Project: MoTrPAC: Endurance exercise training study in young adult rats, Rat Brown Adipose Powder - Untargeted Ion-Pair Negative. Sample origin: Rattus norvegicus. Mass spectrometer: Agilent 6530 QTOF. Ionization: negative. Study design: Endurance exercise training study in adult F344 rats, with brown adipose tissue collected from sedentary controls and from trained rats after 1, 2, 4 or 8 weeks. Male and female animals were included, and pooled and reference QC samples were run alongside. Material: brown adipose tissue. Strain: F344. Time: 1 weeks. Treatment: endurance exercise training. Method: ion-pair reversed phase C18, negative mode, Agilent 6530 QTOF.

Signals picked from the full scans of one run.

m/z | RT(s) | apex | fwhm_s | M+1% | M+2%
1151.019 | 846 | 3.5e3 | 8 | - | -
1087.015 | 846 | 3.4e3 | 8 | - | -
1169.017 | 846 | 3.1e3 | 7 | - | -
1069.014 | 846 | 3.1e3 | 8 | - | -
1077.013 | 846 | 2.9e3 | 13 | - | -
1023.012 | 846 | 2.8e3 | 8 | - | -
280.148 | 846 | 2.7e3 | 8 | - | -
1157.011 | 846 | 2.5e3 | 8 | - | -
967.001 | 846 | 2.2e3 | 10 | - | -
471.241 | 847 | 7.1e3 | 19 | 38 | -
1138.999 | 847 | 3.1e3 | 35 | - | -
1151.001 | 848 | 4.0e3 | 26 | - | -
1124.995 | 848 | 3.7e3 | 24 | - | -
1176.998 | 848 | 3.5e3 | 33 | - | -
1114.996 | 848 | 3.2e3 | 28 | - | -
328.181 | 848 | 3.2e3 | 7 | - | -
1022.992 | 848 | 2.8e3 | 26 | - | -
1061.001 | 848 | 2.7e3 | 7 | - | -
1002.005 | 848 | 2.2e3 | 7 | - | -
656.807 | 849 | 1.2e4 | 8 | - | -
1125.011 | 849 | 3.5e3 | 8 | - | -
1165.005 | 849 | 3.5e3 | 32 | - | -
1117.015 | 849 | 3.4e3 | 8 | - | -
980.997 | 849 | 3.2e3 | 8 | - | -
1171.020 | 849 | 3.1e3 | 8 | - | -
1129.017 | 849 | 3.1e3 | 8 | - | -
1041.006 | 849 | 3.0e3 | 8 | - | -
1065.009 | 849 | 2.9e3 | 8 | - | -
1073.016 | 849 | 2.9e3 | 8 | - | -
1173.022 | 849 | 2.8e3 | 8 | - | -
1047.008 | 849 | 2.8e3 | 8 | - | -
1095.010 | 849 | 2.7e3 | 7 | - | -
1025.007 | 849 | 2.7e3 | 8 | - | -
1035.003 | 849 | 2.7e3 | 12 | - | -
1121.013 | 849 | 2.7e3 | 8 | - | -
1045.008 | 849 | 2.6e3 | 8 | - | -
1031.010 | 849 | 2.6e3 | 8 | - | -
1084.027 | 849 | 2.6e3 | 10 | - | -
1108.027 | 849 | 2.4e3 | 8 | - | -
1141.016 | 849 | 2.4e3 | 8 | - | -
